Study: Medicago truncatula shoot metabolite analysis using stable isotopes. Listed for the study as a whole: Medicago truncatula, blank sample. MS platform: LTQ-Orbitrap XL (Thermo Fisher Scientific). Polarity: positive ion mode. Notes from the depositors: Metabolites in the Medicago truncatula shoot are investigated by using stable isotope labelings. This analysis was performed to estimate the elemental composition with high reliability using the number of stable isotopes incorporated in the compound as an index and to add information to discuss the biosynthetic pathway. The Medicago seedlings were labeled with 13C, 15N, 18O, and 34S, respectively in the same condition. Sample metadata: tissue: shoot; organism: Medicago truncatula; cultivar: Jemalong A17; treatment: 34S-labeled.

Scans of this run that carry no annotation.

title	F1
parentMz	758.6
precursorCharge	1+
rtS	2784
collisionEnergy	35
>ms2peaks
261.3:11;
317.3:7;
333.3:9;
335.4:11;
341.5:7;
351.4:19;
363.4:7;
369.4:23;
370.4:8;
387.4:10;
405.3:15;
425.5:6;
443.3:34;
461.3:53;
462.4:10;
478.6:7;
479.5:26;
496.5:13;
595.5:7;
665.6:9;
679.8:8;
691.8:7;
703.5:16;
704.6:8;
721.6:59;
722.6:25;
739.5:100;
740.6:41

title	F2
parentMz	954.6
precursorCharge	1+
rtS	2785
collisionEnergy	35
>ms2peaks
671.5:47;
675.8:63;
716.5:19;
895.8:40;
906.6:100;
937.2:30

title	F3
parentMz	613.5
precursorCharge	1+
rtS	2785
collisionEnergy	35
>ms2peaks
299.4:3;
333.3:4;
334.5:4;
335.5:4;
336.4:3;
337.4:5;
338.4:4;
475.6:3;
489.5:5;
490.5:7;
501.5:4;
503.5:10;
504.4:15;
516.6:4;
518.5:4;
521.5:24;
522.6:34;
529.4:3;
530.6:5;
539.6:10;
540.5:20;
544.5:6;
557.6:5;
558.5:6;
577.6:4;
578.7:7;
595.6:45;
596.6:100

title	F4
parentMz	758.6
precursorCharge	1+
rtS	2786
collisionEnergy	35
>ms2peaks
243.3:9;
327.4:7;
335.3:14;
345.4:8;
351.2:9;
369.4:19;
370.3:7;
387.4:14;
405.4:8;
425.4:14;
443.3:41;
444.5:13;
461.3:63;
462.6:10;
477.3:8;
479.3:24;
496.4:7;
502.5:9;
659.5:8;
679.6:8;
697.8:7;
703.5:16;
704.6:8;
709.8:7;
721.6:48;
722.6:20;
739.5:100;
740.6:48

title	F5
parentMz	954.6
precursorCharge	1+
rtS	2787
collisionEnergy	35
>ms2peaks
351.6:31;
505.6:33;
613.5:18;
640.4:22;
644.0:34;
657.3:11;
671.6:64;
675.1:37;
693.7:18;
792.3:17;
850.7:80;
867.9:7;
881.8:28;
909.6:100;
923.0:63;
936.5:66;
937.4:70

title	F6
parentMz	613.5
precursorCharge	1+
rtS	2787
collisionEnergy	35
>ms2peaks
333.3:4;
334.4:3;
335.4:5;
336.4:6;
337.4:5;
338.5:5;
476.6:5;
488.4:3;
489.5:5;
490.5:7;
502.4:4;
503.5:7;
504.5:17;
516.5:4;
518.5:4;
521.8:19;
522.7:41;
530.6:7;
532.6:3;
539.5:9;
540.5:24;
544.6:9;
558.6:8;
560.7:5;
572.6:3;
578.7:7;
595.7:32;
596.6:100

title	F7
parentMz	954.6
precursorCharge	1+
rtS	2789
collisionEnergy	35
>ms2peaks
272.1:25;
383.3:31;
465.5:100;
513.1:24;
564.6:54;
613.7:39;
646.6:37;
657.7:34;
659.7:51;
661.5:36;
806.8:40;
821.6:75;
934.9:26;
937.2:82;
954.6:15

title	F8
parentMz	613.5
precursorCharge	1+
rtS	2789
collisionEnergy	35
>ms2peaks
241.3:4;
333.4:5;
335.3:6;
336.3:7;
337.3:8;
338.4:6;
341.4:4;
397.5:4;
476.4:4;
489.5:5;
490.5:9;
503.6:15;
504.6:15;
516.6:4;
518.4:6;
521.6:31;
522.6:45;
530.5:7;
539.5:16;
540.6:22;
543.5:5;
544.4:5;
558.6:9;
560.6:5;
577.6:6;
578.7:9;
595.6:74;
596.6:100

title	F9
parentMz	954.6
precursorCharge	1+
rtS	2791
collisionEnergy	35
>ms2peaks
335.4:61;
536.8:65;
660.4:54;
671.6:100;
791.6:12;
809.6:27;
817.7:56;
873.4:15;
936.6:36;
939.3:33

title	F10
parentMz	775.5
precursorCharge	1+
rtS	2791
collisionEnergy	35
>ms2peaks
335.7:4;
359.2:4;
381.5:10;
409.6:3;
507.5:3;
517.5:5;
519.3:7;
539.4:9;
557.7:7;
565.5:3;
571.5:4;
595.6:4;
607.5:7;
611.6:6;
613.7:100;
629.5:5;
643.9:4;
655.6:3;
663.4:4;
683.9:5;
721.6:6;
739.5:28;
757.3:39;
758.0:5

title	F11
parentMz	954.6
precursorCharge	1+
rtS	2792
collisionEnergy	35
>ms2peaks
642.9:22;
647.5:19;
671.7:34;
766.3:100;
807.6:42;
936.6:46

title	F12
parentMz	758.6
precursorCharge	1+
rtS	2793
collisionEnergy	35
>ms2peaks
315.3:7;
333.4:7;
335.5:25;
351.4:24;
353.3:7;
363.4:9;
369.4:19;
387.3:24;
405.4:24;
443.4:32;
444.6:12;
461.3:59;
462.4:19;
477.5:9;
479.2:40;
496.5:10;
502.5:9;
595.4:9;
629.7:7;
666.5:7;
697.2:7;
703.6:29;
704.6:16;
721.5:68;
722.6:27;
738.9:8;
739.5:100;
740.5:48

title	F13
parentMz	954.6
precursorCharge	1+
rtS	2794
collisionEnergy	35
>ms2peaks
443.1:12;
613.6:11;
621.7:81;
633.3:60;
650.2:45;
671.4:48;
698.6:22;
711.0:74;
754.5:100;
824.9:16;
879.7:12;
909.9:48

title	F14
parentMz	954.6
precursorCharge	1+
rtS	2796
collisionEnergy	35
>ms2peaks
310.7:83;
466.5:14;
648.7:17;
671.5:55;
684.7:100;
689.3:30;
895.3:84;
908.9:74;
909.8:47;
936.7:56

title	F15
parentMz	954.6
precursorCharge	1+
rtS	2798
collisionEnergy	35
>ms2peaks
361.5:20;
429.1:28;
480.7:22;
552.3:73;
595.3:62;
608.6:23;
613.8:14;
633.2:70;
643.3:72;
657.1:28;
676.6:31;
865.8:70;
909.7:100;
912.7:20;
937.6:82

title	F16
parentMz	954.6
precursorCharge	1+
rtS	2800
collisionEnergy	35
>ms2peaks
583.2:12;
613.8:50;
630.6:39;
655.9:41;
658.6:39;
894.4:34;
909.6:100

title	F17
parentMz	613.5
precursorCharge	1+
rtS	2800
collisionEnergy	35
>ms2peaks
334.3:4;
335.3:7;
336.3:5;
337.3:6;
338.3:5;
452.4:4;
462.5:4;
476.5:4;
490.6:6;
503.6:8;
504.6:18;
515.5:4;
516.5:4;
518.5:7;
521.6:21;
522.7:38;
530.6:4;
532.5:4;
539.5:10;
540.5:27;
544.5:6;
557.5:5;
558.5:8;
560.6:6;
577.5:4;
578.6:8;
595.6:44;
596.6:100

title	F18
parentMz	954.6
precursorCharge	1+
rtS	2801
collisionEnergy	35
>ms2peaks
333.2:3;
334.9:4;
370.1:3;
503.5:5;
521.5:3;
540.7:3;
544.6:3;
595.5:10;
596.5:15;
613.6:90;
614.7:100;
704.3:3;
740.6:4;
757.2:5;
758.1:10;
758.7:4;
775.5:3

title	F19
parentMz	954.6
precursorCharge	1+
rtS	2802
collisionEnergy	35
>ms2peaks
297.7:40;
524.2:10;
569.3:9;
613.5:66;
617.6:6;
629.7:15;
671.2:14;
675.6:38;
689.5:23;
690.6:25;
698.5:7;
722.8:9;
732.6:43;
782.8:48;
857.3:30;
918.8:33;
936.6:100

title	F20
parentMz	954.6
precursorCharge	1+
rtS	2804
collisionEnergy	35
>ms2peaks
278.2:28;
363.2:54;
393.4:8;
479.4:46;
525.3:76;
613.6:48;
657.8:42;
659.8:40;
798.5:18;
874.1:39;
878.7:18;
910.0:100;
918.5:21;
934.0:61;
935.9:87;
936.7:43

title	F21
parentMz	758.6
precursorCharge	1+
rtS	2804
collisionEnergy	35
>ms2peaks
243.3:7;
253.0:6;
261.1:9;
317.3:9;
335.2:9;
351.4:18;
353.5:6;
363.4:8;
369.4:28;
385.4:7;
387.3:9;
405.4:18;
443.5:24;
444.5:6;
461.4:55;
462.4:11;
477.4:7;
479.3:29;
496.4:11;
502.6:9;
647.5:7;
691.7:6;
703.6:20;
704.7:14;
721.5:42;
722.7:14;
739.5:100;
740.5:37

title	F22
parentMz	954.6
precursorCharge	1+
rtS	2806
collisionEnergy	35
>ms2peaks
443.7:20;
515.9:67;
561.6:53;
613.6:24;
617.5:13;
656.5:68;
659.4:10;
662.5:51;
671.4:69;
708.5:22;
792.6:42;
885.7:60;
909.6:28;
912.5:34;
913.6:100;
926.8:47;
937.1:44;
954.5:13

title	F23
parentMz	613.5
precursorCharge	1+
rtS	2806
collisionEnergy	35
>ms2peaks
281.4:4;
335.3:6;
336.4:4;
337.3:8;
341.4:4;
351.5:4;
355.5:4;
369.4:4;
475.6:6;
476.6:5;
489.6:7;
490.4:7;
503.6:8;
504.5:15;
518.5:7;
521.6:30;
522.5:46;
529.3:4;
530.5:8;
539.5:12;
540.7:25;
544.6:7;
557.7:6;
558.6:7;
577.6:5;
578.6:9;
595.5:50;
596.6:100

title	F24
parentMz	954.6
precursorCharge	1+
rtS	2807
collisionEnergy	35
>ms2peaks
596.4:23;
626.3:78;
645.4:15;
659.5:64;
660.6:80;
671.4:96;
672.0:49;
698.8:11;
743.7:29;
792.7:11;
807.2:69;
842.9:34;
895.7:40;
909.8:27;
912.2:52;
927.6:16;
935.8:26;
936.9:100

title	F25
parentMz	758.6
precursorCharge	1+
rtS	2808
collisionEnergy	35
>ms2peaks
259.4:8;
333.2:7;
335.5:21;
351.4:13;
352.5:7;
369.4:15;
387.4:27;
389.3:8;
405.4:25;
423.4:6;
425.3:7;
443.3:45;
461.3:60;
462.2:7;
479.4:16;
480.5:6;
496.4:12;
502.4:14;
595.5:9;
665.6:7;
679.5:10;
683.3:6;
703.6:14;
704.6:17;
721.6:46;
722.5:17;
739.5:100;
740.7:36

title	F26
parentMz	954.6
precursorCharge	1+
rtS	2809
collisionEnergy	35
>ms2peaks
375.3:20;
542.5:37;
618.3:22;
627.7:100;
641.6:40;
657.1:55;
661.6:25;
676.4:14;
685.1:39;
694.6:30;
731.7:83;
807.7:83;
857.6:17;
905.5:17;
910.0:29;
912.7:78;
937.6:40

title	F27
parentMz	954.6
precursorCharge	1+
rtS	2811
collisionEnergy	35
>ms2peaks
317.6:31;
350.3:47;
411.2:32;
435.7:16;
530.4:18;
613.6:100;
658.1:20;
661.7:36;
669.9:20;
671.8:11;
675.6:6;
696.5:62;
715.6:33;
771.5:17;
792.0:26;
829.4:21;
908.6:22;
912.8:36;
922.7:87;
936.9:35

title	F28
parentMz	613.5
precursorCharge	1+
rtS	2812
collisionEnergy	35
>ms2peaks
334.3:5;
335.2:5;
336.3:5;
337.5:4;
338.4:5;
424.5:3;
438.5:3;
448.4:4;
476.5:4;
486.4:4;
490.6:7;
502.7:4;
503.6:6;
504.6:16;
516.5:5;
518.6:5;
521.5:14;
522.6:39;
526.6:5;
530.6:6;
539.8:7;
540.5:27;
543.5:3;
544.5:7;
558.5:7;
578.7:7;
595.7:28;
596.6:100

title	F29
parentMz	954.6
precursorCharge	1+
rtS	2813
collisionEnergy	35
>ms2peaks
350.3:20;
393.3:21;
515.7:15;
595.6:22;
613.6:100;
616.5:31;
617.7:9;
671.4:8;
679.4:6;
697.6:24;
738.6:22;
792.4:22;
808.5:7;
812.5:17;
867.7:62;
872.9:8;
896.5:17;
912.6:5;
933.8:28;
936.2:14

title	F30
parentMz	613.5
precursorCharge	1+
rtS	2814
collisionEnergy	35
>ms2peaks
227.3:4;
333.4:3;
334.4:4;
335.4:5;
336.3:5;
337.4:5;
338.4:6;
383.9:3;
475.5:4;
476.5:5;
490.5:8;
503.6:8;
504.5:16;
517.5:4;
518.6:3;
521.5:17;
522.5:32;
530.5:4;
539.6:10;
540.6:22;
544.5:5;
556.7:3;
558.6:7;
560.7:4;
577.5:4;
578.6:8;
595.6:34;
596.6:100
